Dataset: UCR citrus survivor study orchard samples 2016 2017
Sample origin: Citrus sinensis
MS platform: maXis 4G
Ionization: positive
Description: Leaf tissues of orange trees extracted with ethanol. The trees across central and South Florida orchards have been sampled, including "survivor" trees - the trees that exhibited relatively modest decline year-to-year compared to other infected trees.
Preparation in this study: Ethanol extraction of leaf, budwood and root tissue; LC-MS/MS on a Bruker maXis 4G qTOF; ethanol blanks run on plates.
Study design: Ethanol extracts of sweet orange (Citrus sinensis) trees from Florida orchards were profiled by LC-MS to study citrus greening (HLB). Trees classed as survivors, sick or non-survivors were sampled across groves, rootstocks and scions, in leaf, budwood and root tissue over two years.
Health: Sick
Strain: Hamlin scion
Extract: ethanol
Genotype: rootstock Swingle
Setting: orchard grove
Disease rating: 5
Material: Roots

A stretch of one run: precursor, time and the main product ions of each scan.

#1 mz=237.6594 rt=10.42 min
- main peaks (>10%): 83.087,131.000,134.988,149.014,167.019,217.110,217.145,226.149
- other peaks (<10%): 81.068,193.117

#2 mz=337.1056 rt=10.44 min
- main peaks (>10%): 111.122,117.961,148.119,296.142,303.142,309.874,312.093,334.901,335.193,337.105

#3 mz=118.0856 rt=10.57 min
- main peaks (>10%): 93.958,118.084
- other peaks (<10%): 88.003,94.944

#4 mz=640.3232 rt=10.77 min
- main peaks (>10%): 150.057,166.048,203.067,266.145,328.188,396.256,397.248,405.299,638.404,640.330

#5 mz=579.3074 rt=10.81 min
- main peaks (>10%): 265.089,579.307
- other peaks (<10%): 147.039,189.056,216.941,255.121,280.915,337.212,349.151,419.190

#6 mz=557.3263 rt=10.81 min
- main peaks (>10%): 279.098,281.123,317.118,321.110,359.170,371.165,521.296,539.319,540.321,557.327

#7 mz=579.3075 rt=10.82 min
- main peaks (>10%): 265.085,579.307
- other peaks (<10%): 109.096,121.031,147.112,266.083,289.083,349.144,391.086,541.308

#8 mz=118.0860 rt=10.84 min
- main peaks (>10%): 76.934,118.086

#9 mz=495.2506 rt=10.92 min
- main peaks (>10%): 335.126,495.253
- other peaks (<10%): 146.011,212.233,265.080,335.070,336.136,461.136,480.733,492.701

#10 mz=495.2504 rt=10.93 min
- main peaks (>10%): 335.125,495.251
- other peaks (<10%): 177.125,192.920,193.118,238.075,336.139,405.267,429.269,493.429

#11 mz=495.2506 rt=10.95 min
- main peaks (>10%): 335.123,495.251
- other peaks (<10%): 159.115,177.012,269.063,289.079,309.908,337.128,339.105,365.034

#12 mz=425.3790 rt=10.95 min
- main peaks (>10%): 119.084,135.118,149.136,163.155,189.162,191.178,284.153,423.393,425.384
- other peaks (<10%): 175.053

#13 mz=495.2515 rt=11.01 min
- main peaks (>10%): 335.124,495.246
- other peaks (<10%): 133.083,313.063,322.113,325.992,336.124,337.131,361.009,448.876

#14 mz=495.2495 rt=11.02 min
- main peaks (>10%): 335.123,336.127,495.251
- other peaks (<10%): 283.775,307.009,336.206,349.065,406.653,414.073,429.750

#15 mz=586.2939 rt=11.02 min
- main peaks (>10%): 403.189,404.202,586.295
- other peaks (<10%): 208.120,243.070,243.157,253.181,266.242,327.163,394.228

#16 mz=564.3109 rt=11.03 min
- main peaks (>10%): 325.143,381.205,382.209,564.315
- other peaks (<10%): 269.081,297.148,313.146,339.142,383.218,495.158

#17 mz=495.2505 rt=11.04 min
- main peaks (>10%): 335.124,336.126,495.250
- other peaks (<10%): 257.072,313.133,332.102,347.801,422.698,439.911,461.999

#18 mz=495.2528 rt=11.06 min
- main peaks (>10%): 185.035,251.066,265.084,267.092,335.126,336.137,340.138,349.142,482.264,495.250

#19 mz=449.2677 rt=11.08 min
- main peaks (>10%): 165.090,215.035,257.079,259.096,271.091,313.143,314.142,393.201,394.201,449.265

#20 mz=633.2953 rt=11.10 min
- main peaks (>10%): 250.160,310.105,338.101,339.105,340.116,587.256,588.259,633.295
- other peaks (<10%): 268.064,311.112

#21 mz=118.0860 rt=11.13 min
- main peaks (>10%): 118.087
- other peaks (<10%): 76.932

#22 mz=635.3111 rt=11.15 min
- main peaks (>10%): 252.173,310.107,338.102,340.118,587.252,589.267,590.272,633.149,633.295,635.311

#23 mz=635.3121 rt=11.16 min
- main peaks (>10%): 252.175,310.106,338.104,589.270,590.273,633.152,635.313
- other peaks (<10%): 339.107,340.119,633.297

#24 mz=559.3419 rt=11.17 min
- main peaks (>10%): 325.146,381.206,382.207,559.341
- other peaks (<10%): 283.096,297.112,313.142,326.145,339.158,381.158

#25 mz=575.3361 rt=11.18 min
- main peaks (>10%): 325.141,381.205,382.207
- other peaks (<10%): 313.142,326.147,339.159,345.237,353.210,382.151,575.336

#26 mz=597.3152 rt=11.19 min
- main peaks (>10%): 137.139,149.078,338.111,349.136,357.017,403.184,403.780,404.193,485.725,561.822

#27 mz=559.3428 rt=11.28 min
- main peaks (>10%): 203.035,267.107,279.104,305.114,317.116,321.106,333.115,541.331,542.331,559.344

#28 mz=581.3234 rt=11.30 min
- main peaks (>10%): 265.077,581.323
- other peaks (<10%): 205.022,207.209,228.108,280.102,281.087,311.833,424.775,543.348

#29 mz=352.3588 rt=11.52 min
- main peaks (>10%): 100.075,137.086,173.051,223.255,350.143,352.355
- other peaks (<10%): 178.122,196.108,240.878,320.326

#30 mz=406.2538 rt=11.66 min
- main peaks (>10%): 127.039,384.229,384.739,385.740,386.240,386.744,394.746,395.246,395.749,396.246

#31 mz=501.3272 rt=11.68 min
- main peaks (>10%): 234.125,235.134,250.159
- other peaks (<10%): 181.090,184.890,220.112,221.116,251.162,252.176,320.874

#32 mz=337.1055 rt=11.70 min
- main peaks (>10%): 337.105
- other peaks (<10%): 111.087,201.988,208.143,276.875,282.087,297.860,313.870,319.243,335.116

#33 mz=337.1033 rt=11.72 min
- main peaks (>10%): 113.132,170.996,198.884,219.870,251.083,254.850,277.866,298.310,311.846,337.107

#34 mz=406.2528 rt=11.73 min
- main peaks (>10%): 145.046,384.240,385.741,386.238,386.744,387.227,394.747,395.245,395.745,396.246

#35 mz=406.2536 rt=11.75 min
- main peaks (>10%): 145.050,232.052,259.147,384.246,385.742,386.244,386.741,394.737,395.250,395.746

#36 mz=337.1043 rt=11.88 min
- main peaks (>10%): 83.088,257.979,292.880,335.111,337.107
- other peaks (<10%): 111.117,203.891,249.124,306.835,317.114

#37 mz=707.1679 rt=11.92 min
- main peaks (>10%): 707.169
- other peaks (<10%): 223.066,298.089,355.070,360.024,371.102,445.122,447.121,449.117,704.207

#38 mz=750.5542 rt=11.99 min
- main peaks (>10%): 750.548
- other peaks (<10%): 168.014,203.060,252.151,292.264,312.143,320.255,496.321,747.500,748.523

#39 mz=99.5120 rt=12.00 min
- main peaks (>10%): 88.003,97.009

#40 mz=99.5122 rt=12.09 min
- main peaks (>10%): 87.998,97.009,98.008

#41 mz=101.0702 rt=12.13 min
- main peaks (>10%): 98.010,101.069
- other peaks (<10%): 79.014

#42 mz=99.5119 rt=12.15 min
- main peaks (>10%): 88.004,97.009

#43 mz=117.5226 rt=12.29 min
- main peaks (>10%): 92.947,115.956

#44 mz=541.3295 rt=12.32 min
- main peaks (>10%): 161.134,173.061,257.074,313.142,314.150,381.208,382.208,538.296,539.316,541.328

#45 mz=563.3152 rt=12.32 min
- main peaks (>10%): 329.285,332.902,335.133,337.108,403.187,421.199,487.076,504.684,561.333,563.312

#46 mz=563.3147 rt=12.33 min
- main peaks (>10%): 403.186,563.313
- other peaks (<10%): 184.890,301.001,335.120,404.189,445.210,514.987,560.316,561.326

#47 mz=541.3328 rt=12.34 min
- main peaks (>10%): 381.205,382.208,541.332
- other peaks (<10%): 269.082,297.109,313.143,325.142,339.159,353.209,539.301

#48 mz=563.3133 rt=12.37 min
- main peaks (>10%): 403.186,404.191,563.312
- other peaks (<10%): 338.110,349.149,403.468,405.197,430.916,546.511,547.967

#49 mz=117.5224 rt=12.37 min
- main peaks (>10%): 85.041,94.941,104.939,111.956

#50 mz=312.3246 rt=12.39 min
- main peaks (>10%): 90.977,241.051,310.308,312.325
- other peaks (<10%): 83.087,111.952,135.000,258.075,282.839,297.119

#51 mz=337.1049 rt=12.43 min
- main peaks (>10%): 124.120,337.109
- other peaks (<10%): 105.961,206.946,226.218,250.253,296.339,311.872,318.251,331.918

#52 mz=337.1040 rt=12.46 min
- main peaks (>10%): 132.988,174.097,186.892,270.172,337.104
- other peaks (<10%): 121.096,184.888,190.989,272.837,290.872

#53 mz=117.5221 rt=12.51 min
- main peaks (>10%): 94.942,97.009,98.964,115.964

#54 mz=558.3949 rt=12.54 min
- main peaks (>10%): 93.069,121.028,161.131,163.150,166.047,328.197,396.253,397.256,403.188,558.394

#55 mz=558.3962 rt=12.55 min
- main peaks (>10%): 81.068,121.026,150.056,166.050,175.075,185.894,328.191,396.254,397.254,558.393

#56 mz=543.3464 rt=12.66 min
- main peaks (>10%): 381.206,382.212,543.346
- other peaks (<10%): 297.148,311.165,313.138,325.144,339.162,353.212,383.208

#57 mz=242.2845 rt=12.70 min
- main peaks (>10%): 199.228,242.288
- other peaks (<10%): 158.980,175.036,182.198,190.057,200.047,200.072,215.070

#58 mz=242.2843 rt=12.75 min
- main peaks (>10%): 171.073,196.961,201.099,233.894,242.281
- other peaks (<10%): 90.971,116.969,195.879,200.047,218.031

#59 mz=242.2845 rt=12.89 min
- main peaks (>10%): 154.085,200.042,210.894,212.074,220.839,242.286
- other peaks (<10%): 141.980,180.975,200.070,220.999

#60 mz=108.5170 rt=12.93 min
- main peaks (>10%): 87.006,97.007,98.010,107.017

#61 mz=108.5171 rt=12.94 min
- main peaks (>10%): 93.042,106.018

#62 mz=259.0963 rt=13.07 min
- main peaks (>10%): 90.977,201.055,202.029,203.033,217.087,229.055,243.065,259.099
- other peaks (<10%): 205.049,217.052

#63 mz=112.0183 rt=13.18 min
- main peaks (>10%): 88.005,89.002,97.009,98.008,100.013,106.014,107.009,109.019,110.016,112.021

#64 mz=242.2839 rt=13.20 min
- main peaks (>10%): 95.086,106.953,131.048,142.115,156.076,176.975,184.890,189.048,195.070,200.048

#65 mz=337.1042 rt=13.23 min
- main peaks (>10%): 170.161,190.889,223.028,240.109,254.863,292.294,332.656,337.102
- other peaks (<10%): 125.015,211.862

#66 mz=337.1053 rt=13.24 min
- main peaks (>10%): 80.950,125.077,135.050,190.898,337.103
- other peaks (<10%): 126.998,158.961,160.839,184.893,202.859

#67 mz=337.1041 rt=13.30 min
- main peaks (>10%): 107.962,179.069,190.913,270.961,295.094,335.143,335.205,337.102
- other peaks (<10%): 218.921,264.216

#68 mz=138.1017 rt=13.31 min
- main peaks (>10%): 80.948,96.082,115.963,116.970,118.957,118.975

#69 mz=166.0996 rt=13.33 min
- main peaks (>10%): 124.084,166.099
- other peaks (<10%): 82.065,83.060,109.076,125.080,137.071,138.109,148.080,149.075

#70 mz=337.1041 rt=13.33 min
- main peaks (>10%): 213.086,267.059,337.103
- other peaks (<10%): 169.013,198.883,218.162,251.100,255.050,296.968,335.183

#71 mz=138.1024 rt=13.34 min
- main peaks (>10%): 116.973,138.104
- other peaks (<10%): 98.062,119.956,122.071,126.967,127.033

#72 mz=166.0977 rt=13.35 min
- main peaks (>10%): 124.088,125.082,148.083,166.095
- other peaks (<10%): 80.945,107.056,109.074,123.076,124.068

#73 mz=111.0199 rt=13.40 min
- main peaks (>10%): 88.004,97.010,98.006,106.015,111.021
- other peaks (<10%): 98.958,99.008,101.009,107.011,109.019

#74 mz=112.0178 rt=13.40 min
- main peaks (>10%): 88.006,89.001,92.018,97.010,98.009,100.010,106.016,107.016,110.015,112.017

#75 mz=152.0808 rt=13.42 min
- main peaks (>10%): 110.084,120.009,133.076,134.056,134.089,152.084
- other peaks (<10%): 82.945,89.881

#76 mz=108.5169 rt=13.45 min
- main peaks (>10%): 99.514,108.520

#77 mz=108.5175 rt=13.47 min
- main peaks (>10%): 97.946

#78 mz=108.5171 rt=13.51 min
- main peaks (>10%): 97.011

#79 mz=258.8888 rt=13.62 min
- main peaks (>10%): 90.976,136.111,171.076,217.046,227.070,229.065,241.080,243.062,257.134,257.265

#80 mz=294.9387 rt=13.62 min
- main peaks (>10%): 80.948,90.980,107.967,158.963,221.226,226.948,227.964,293.153
- other peaks (<10%): 97.098,165.100

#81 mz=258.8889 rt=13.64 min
- main peaks (>10%): 90.977,156.099,177.051,190.971,201.053,202.089,217.049,227.070,229.051,243.066

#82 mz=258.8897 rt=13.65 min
- main peaks (>10%): 90.976,134.095,184.071,215.067,227.066,229.050,243.064,255.899,257.129
- other peaks (<10%): 123.940

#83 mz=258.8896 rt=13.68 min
- main peaks (>10%): 90.975,170.072,188.073,197.113,203.037,205.029,213.058,228.073,229.044,231.067

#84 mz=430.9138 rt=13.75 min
- main peaks (>10%): 90.974,101.071,184.892,226.952,226.981,383.859
- other peaks (<10%): 158.964,190.900,270.136,428.323

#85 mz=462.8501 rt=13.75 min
- main peaks (>10%): 90.975,158.965,159.965,226.947,262.866,291.940,294.948,352.799
- other peaks (<10%): 184.889,292.974

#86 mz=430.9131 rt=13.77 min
- main peaks (>10%): 90.976,158.964,226.950,228.871,363.931,371.156,429.278
- other peaks (<10%): 198.101,206.048,227.967

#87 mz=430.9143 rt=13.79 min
- main peaks (>10%): 90.976,158.963,226.953,428.226,428.729,429.296
- other peaks (<10%): 263.080,319.301,382.848,387.336

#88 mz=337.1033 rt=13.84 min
- main peaks (>10%): 337.103
- other peaks (<10%): 133.083,186.896,216.918,240.264,268.989,279.097,281.037,289.112

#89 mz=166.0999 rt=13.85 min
- main peaks (>10%): 123.089,124.083,148.084,166.100
- other peaks (<10%): 83.061,109.074,124.117,125.080,125.090,149.065

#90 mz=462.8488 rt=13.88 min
- main peaks (>10%): 80.946,90.978,158.965,226.950,294.932,296.861,382.980,460.996,461.248
- other peaks (<10%): 315.170

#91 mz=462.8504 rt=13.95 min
- main peaks (>10%): 80.945,90.975,158.963,189.052,226.951
- other peaks (<10%): 148.927,228.880,327.871,345.236,447.414

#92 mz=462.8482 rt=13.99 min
- main peaks (>10%): 90.975,140.067,158.965,226.951,258.115,294.939,460.396
- other peaks (<10%): 98.919,297.160,334.911

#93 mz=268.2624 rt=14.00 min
- main peaks (>10%): 82.943,97.100,98.914,116.868,135.005,175.061,226.253,228.883,248.128,250.136

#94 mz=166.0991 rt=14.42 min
- main peaks (>10%): 124.085,125.089,148.086,166.099
- other peaks (<10%): 120.086,121.968,125.047,125.075

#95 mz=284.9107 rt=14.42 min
- main peaks (>10%): 80.948,82.942,90.981,111.118,149.105,216.922,216.983,261.902,262.906,283.281

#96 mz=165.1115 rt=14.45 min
- main peaks (>10%): 107.061,124.083,125.081,147.091,165.113
- other peaks (<10%): 109.082,123.063,127.049,148.092,150.057

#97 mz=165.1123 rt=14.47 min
- main peaks (>10%): 79.052,80.949,109.075,123.077,124.088,125.081,148.061,149.071,165.111
- other peaks (<10%): 83.058

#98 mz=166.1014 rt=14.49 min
- main peaks (>10%): 98.119,118.947,120.988,121.075,123.090,124.084,125.075,148.089,150.122,166.098

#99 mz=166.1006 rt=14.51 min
- main peaks (>10%): 124.087,127.085,148.089,166.100
- other peaks (<10%): 98.919,107.062,123.090,125.070,147.935,149.078

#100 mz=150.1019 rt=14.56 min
- main peaks (>10%): 109.074,124.083,125.056,133.075,150.104
- other peaks (<10%): 80.945,82.946,105.069,110.083,135.063
